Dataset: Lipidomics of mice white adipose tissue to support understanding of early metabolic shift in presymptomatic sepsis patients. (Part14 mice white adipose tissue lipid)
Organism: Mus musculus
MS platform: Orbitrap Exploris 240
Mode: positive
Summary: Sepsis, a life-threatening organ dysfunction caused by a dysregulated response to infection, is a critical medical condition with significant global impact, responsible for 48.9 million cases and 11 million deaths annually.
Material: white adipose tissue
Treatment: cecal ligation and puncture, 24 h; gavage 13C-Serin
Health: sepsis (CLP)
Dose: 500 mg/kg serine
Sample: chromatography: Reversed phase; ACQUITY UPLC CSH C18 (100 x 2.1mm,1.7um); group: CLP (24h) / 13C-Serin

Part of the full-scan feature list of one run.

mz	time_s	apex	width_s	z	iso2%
798.598	564	2.0e6	14	-	-
1193.844	564	1.9e6	7	-	-
1167.835	564	1.9e6	12	2	-
813.550	564	1.2e6	6	-	-
1159.349	564	5.7e6	12	2	-
761.705	564	4.8e6	7	-	-
762.500	564	3.9e6	12	-	-
771.576	565	5.2e6	14	2	-
203.081	565	3.1e6	12	-	-
743.544	566	1.7e6	9	-	-
762.519	566	2.9e6	10	-	-
227.451	566	1.7e6	12	-	-
760.728	567	5.6e6	12	-	-
203.086	567	5.5e6	11	-	-
1153.366	567	2.2e6	12	-	-
666.564	567	1.8e6	7	-	-
845.537	567	1.6e6	8	-	-
1168.839	567	1.5e6	5	-	-
400.272	567	1.3e6	9	-	-
810.549	567	9.7e5	6	-	-
742.540	567	3.7e6	10	-	-
817.572	567	2.1e6	14	-	-
1160.854	568	2.1e6	13	-	-
1151.366	569	6.1e6	12	1	-
1224.829	569	1.9e6	14	-	-
814.052	569	1.7e6	5	-	-
783.066	569	2.2e6	12	-	-
817.070	569	1.8e6	14	-	-
768.589	569	1.4e6	3	-	-
759.573	569	1.2e6	7	-	-
752.560	570	3.9e6	12	1	-
399.770	570	2.9e6	15	-	-
1162.859	570	2.7e6	5	-	-
744.591	570	1.8e6	8	-	-
1201.326	570	1.4e6	6	2	-
844.535	571	2.6e6	17	-	-
449.435	571	6.0e6	10	1	-
919.558	571	1.9e6	7	-	-
1185.352	571	1.7e6	5	2	-
927.247	571	1.1e6	7	1	-
823.276	572	1.7e6	7	-	-
785.583	572	1.4e6	8	-	-
489.428	573	1.3e6	7	-	-
738.543	573	2.7e6	9	-	-
427.284	573	1.8e6	8	-	-
656.527	573	1.3e6	7	-	-
484.472	574	1.3e6	7	-	-
467.446	574	1.3e6	7	-	-
614.180	574	9.0e5	7	-	-
1164.871	574	8.3e5	5	2	-
512.504	574	7.5e5	5	-	-
670.542	574	7.3e5	6	-	-
633.448	575	2.9e6	5	1	-
649.422	575	2.6e6	7	1	-
1320.080	575	1.1e6	8	1	-
850.558	575	9.3e5	16	-	-
862.635	575	9.7e5	10	-	-
578.511	576	1.3e6	6	-	-
680.544	576	7.5e5	8	-	-
776.558	577	8.0e5	10	-	-
674.537	577	7.9e5	8	-	-
611.608	578	3.7e6	8	1	11
610.503	578	1.8e6	12	1	-
631.512	578	7.7e5	7	-	-
576.474	579	2.0e6	8	1	33
1098.011	579	1.2e6	6	1	-
726.542	579	4.7e6	10	-	-
732.590	579	1.9e6	22	-	-
1346.096	579	9.4e5	8	1	60
794.606	580	2.5e6	11	1	-
803.664	580	1.0e6	9	-	-
769.556	581	3.6e6	10	1	-
692.582	581	9.4e5	12	1	-
770.606	582	2.9e6	11	-	-
636.519	582	1.6e6	10	-	-
733.593	582	9.3e5	13	-	-
848.556	582	3.5e6	10	1	-
825.558	582	2.0e6	12	-	-
688.526	582	1.8e6	10	1	-
804.671	583	7.2e5	10	-	-
814.534	584	1.5e6	10	1	-
678.531	584	9.4e5	9	-	-
924.269	584	8.9e5	15	-	-
786.696	584	3.7e6	12	1	-
795.566	584	2.9e6	10	1	-
786.677	584	2.5e6	10	1	-
786.477	584	1.4e6	13	1	-
647.457	584	1.1e6	8	-	-
720.549	584	1.0e6	9	1	-
637.522	584	1.0e6	8	-	-
870.551	584	9.4e5	11	-	-
702.539	584	7.9e5	20	-	-
810.093	584	7.8e5	8	-	-
818.078	584	7.2e5	7	-	-
824.556	585	3.8e6	14	-	-
829.677	585	1.1e6	10	1	-
682.635	585	1.0e6	7	-	-
678.566	585	8.1e5	18	-	-
771.609	586	1.3e6	11	1	-
475.451	586	8.0e5	10	-	-
925.273	586	7.9e5	13	-	-
826.560	586	9.5e5	10	-	-
567.482	587	1.9e6	8	-	-
818.567	587	9.8e5	10	-	-
839.627	588	8.4e5	9	-	-
834.220	589	4.6e6	9	1	67
587.408	589	1.5e6	8	1	9
566.478	590	4.8e6	9	-	-
738.544	590	3.7e6	14	1	14
571.434	590	1.7e6	7	1	-
922.217	590	1.5e6	8	-	-
692.524	590	9.0e5	9	1	-
936.232	590	8.1e5	9	-	-
616.494	591	2.1e6	13	1	11
950.248	591	9.1e5	8	1	80
637.424	591	7.7e5	10	-	-
923.219	592	1.3e6	9	1	43
621.449	592	7.9e5	10	1	-
700.528	594	2.8e6	12	1	-
582.509	594	7.5e5	9	1	-
580.530	594	8.9e5	9	1	-
547.434	594	7.5e5	10	1	-
662.537	595	1.0e6	10	1	-
604.494	596	8.7e5	17	1	-
610.504	596	7.6e5	11	-	-
746.629	597	8.5e5	12	1	-
695.522	597	7.8e5	10	1	-
641.476	597	7.5e5	11	1	-
636.520	598	1.8e6	12	1	-
690.567	598	1.9e6	13	1	-
750.544	601	5.7e6	11	1	17
484.472	601	7.8e5	14	1	-
733.622	601	7.1e5	13	-	-
467.446	602	1.4e6	16	-	-
540.535	602	8.0e5	15	1	-
662.572	602	7.4e5	9	1	-
496.472	602	9.2e5	10	1	-
552.535	603	1.1e6	11	1	12
479.446	603	1.1e6	24	1	-
538.519	604	1.0e6	17	1	-
768.554	604	1.4e6	11	1	24
564.535	604	1.0e6	12	1	-
748.585	605	4.0e6	14	1	16
795.609	606	4.8e6	11	-	-
726.543	607	3.2e6	11	1	14
692.583	607	2.5e6	12	1	-
720.609	607	1.0e6	12	1	-
1012.268	608	9.3e5	9	1	77
818.607	608	8.9e5	10	1	-
674.536	608	7.8e5	14	1	-
796.617	608	1.6e6	18	-	-
493.462	608	1.6e6	16	1	7
515.444	608	9.0e5	13	1	-
688.528	609	4.5e6	9	1	12
984.236	609	3.5e6	9	1	82
824.557	609	1.3e6	9	1	26
475.451	609	1.0e6	12	-	-
748.644	610	9.3e5	12	1	-
613.424	610	1.0e6	20	1	-
592.494	611	3.4e6	22	1	-
1436.070	611	1.3e6	8	1	59
740.519	612	2.1e6	11	1	16
662.536	612	1.1e6	9	1	-
501.428	613	1.7e6	10	1	-
613.480	614	1.3e6	9	1	-
597.449	614	1.3e6	20	-	-
629.454	614	7.9e5	7	1	-
608.526	615	2.0e6	10	1	-
620.526	615	8.9e5	19	-	-
658.541	615	1.0e6	12	1	19
630.509	617	2.4e6	17	1	-
1044.204	617	2.3e6	11	1	95
610.504	617	9.5e5	11	-	-
635.466	617	9.4e5	14	1	-
743.578	617	7.9e5	20	-	-
635.544	617	7.3e5	14	-	-
611.464	618	1.8e6	13	-	-
662.572	619	1.1e6	13	1	-
627.437	619	1.0e6	11	1	-
634.540	619	1.7e6	14	-	-
648.556	619	1.0e6	15	-	-
606.508	620	4.5e6	14	1	-
646.541	620	1.3e6	9	1	-
612.468	620	7.4e5	15	-	-
625.423	621	4.9e6	11	1	-
610.453	621	2.8e6	9	-	-
694.598	621	7.0e5	12	1	-
696.556	621	2.5e6	11	1	14
710.572	621	7.7e5	9	1	-
632.525	622	3.3e6	9	1	-
597.528	622	7.0e5	9	-	-
403.284	623	3.3e6	9	1	-
427.284	623	1.7e6	10	1	-
589.423	623	1.3e6	10	1	-
467.446	623	9.2e5	9	-	-
610.539	623	8.5e5	9	1	-
745.626	624	9.4e5	11	-	-
680.580	624	9.3e5	14	-	-
624.556	624	8.7e5	10	1	-
564.535	624	8.4e5	9	-	-
